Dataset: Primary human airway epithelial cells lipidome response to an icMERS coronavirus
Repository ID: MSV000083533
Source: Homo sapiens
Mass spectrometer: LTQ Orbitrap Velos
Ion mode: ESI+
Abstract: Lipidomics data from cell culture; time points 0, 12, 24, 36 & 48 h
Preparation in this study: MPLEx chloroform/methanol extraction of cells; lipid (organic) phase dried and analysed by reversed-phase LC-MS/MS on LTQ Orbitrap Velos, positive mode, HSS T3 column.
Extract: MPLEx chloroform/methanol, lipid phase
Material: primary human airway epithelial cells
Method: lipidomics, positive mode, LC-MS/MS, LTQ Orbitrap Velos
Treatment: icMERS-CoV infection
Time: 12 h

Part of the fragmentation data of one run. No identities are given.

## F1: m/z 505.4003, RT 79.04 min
281.059 [58]
282.030 [56]
363.344 [60]
405.368 [53]
417.024 [55]
420.240 [52]
421.019 [57]
445.359 [270]
446.268 [96]
447.370 [224]
461.445 [166]
462.658 [57]
469.366 [69]
473.438 [80]
487.483 [999]
488.379 [306]
489.224 [52]
496.861 [160]

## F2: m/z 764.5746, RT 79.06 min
97.011 [52]
102.128 [999]
113.129 [53]
155.950 [59]
164.008 [71]
164.961 [58]
184.073 [405]
186.078 [76]
196.069 [54]
238.001 [53]
296.848 [61]
419.931 [62]
428.071 [55]
460.216 [52]
555.661 [50]
571.468 [62]
688.065 [55]
734.333 [62]

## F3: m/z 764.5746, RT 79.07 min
184.137 [161]
579.785 [190]
591.460 [133]
618.706 [131]
640.731 [170]
679.339 [321]
704.093 [141]
704.762 [443]
705.710 [163]
706.620 [130]
707.758 [137]
720.094 [221]
721.610 [663]
728.685 [187]
730.577 [123]
746.565 [999]
747.845 [711]
748.614 [184]

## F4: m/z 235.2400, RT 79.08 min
91.054 [14]
105.034 [27]
109.101 [12]
118.123 [999]
132.138 [16]
132.963 [19]
156.999 [20]
175.986 [10]
179.107 [22]
193.020 [135]
193.123 [12]
207.080 [24]
217.101 [11]
217.159 [16]
217.195 [26]

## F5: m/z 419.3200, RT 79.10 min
91.055 [16]
109.101 [12]
117.070 [145]
121.101 [11]
123.041 [15]
123.117 [11]
149.023 [201]
197.079 [18]
263.901 [21]
271.116 [15]
281.912 [14]
335.831 [26]
353.845 [13]
359.846 [25]
360.839 [999]
378.849 [43]

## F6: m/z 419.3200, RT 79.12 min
85.099 [131]
127.079 [301]
149.038 [138]
167.125 [39]
211.081 [37]
221.188 [78]
271.166 [37]
275.088 [999]
293.229 [285]
297.221 [160]
345.195 [57]
359.218 [181]
361.415 [71]
376.344 [54]
383.403 [55]
387.333 [36]
401.395 [436]
402.352 [85]

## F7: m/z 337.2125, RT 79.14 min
109.131 [59]
137.080 [46]
141.105 [46]
179.160 [70]
193.150 [55]
234.194 [68]
259.189 [70]
276.207 [63]
277.228 [450]
278.223 [75]
279.141 [285]
291.305 [130]
292.301 [59]
293.198 [64]
295.303 [165]
301.353 [100]
319.216 [999]
320.024 [150]

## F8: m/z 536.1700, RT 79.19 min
149.045 [368]
167.056 [136]
221.084 [73]
223.063 [87]
239.095 [50]
281.051 [496]
299.062 [999]
320.919 [87]
322.915 [38]
341.018 [59]
344.977 [121]
358.844 [47]
359.029 [147]
415.037 [539]
417.857 [217]
451.863 [64]
476.871 [511]
503.108 [101]

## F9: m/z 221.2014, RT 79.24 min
118.161 [122]
119.116 [56]
124.004 [36]
125.128 [57]
133.156 [65]
137.121 [150]
149.116 [29]
150.958 [205]
161.108 [302]
162.037 [87]
163.201 [226]
165.216 [140]
175.130 [384]
176.210 [55]
179.157 [376]
185.031 [29]
193.182 [141]
203.210 [999]

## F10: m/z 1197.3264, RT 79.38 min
394.306 [234]
464.379 [223]
594.441 [207]
607.637 [215]
730.265 [191]
777.052 [131]
894.079 [304]
995.042 [125]
1027.718 [131]
1035.956 [141]
1039.210 [163]
1066.075 [119]
1077.954 [127]
1093.484 [172]
1137.129 [245]
1138.228 [337]
1179.333 [999]
1180.663 [117]

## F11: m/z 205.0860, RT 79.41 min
132.083 [97]
135.137 [168]
143.097 [33]
145.146 [185]
147.073 [103]
149.103 [999]
157.044 [294]
159.180 [261]
163.156 [577]
163.993 [304]
188.131 [168]

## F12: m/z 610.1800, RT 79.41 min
149.045 [144]
167.056 [51]
221.085 [232]
239.095 [169]
281.051 [113]
285.010 [273]
296.332 [87]
297.335 [81]
299.062 [211]
344.978 [41]
352.394 [58]
353.398 [89]
355.071 [999]
400.985 [90]
415.038 [99]
418.996 [72]
591.665 [127]
592.666 [33]
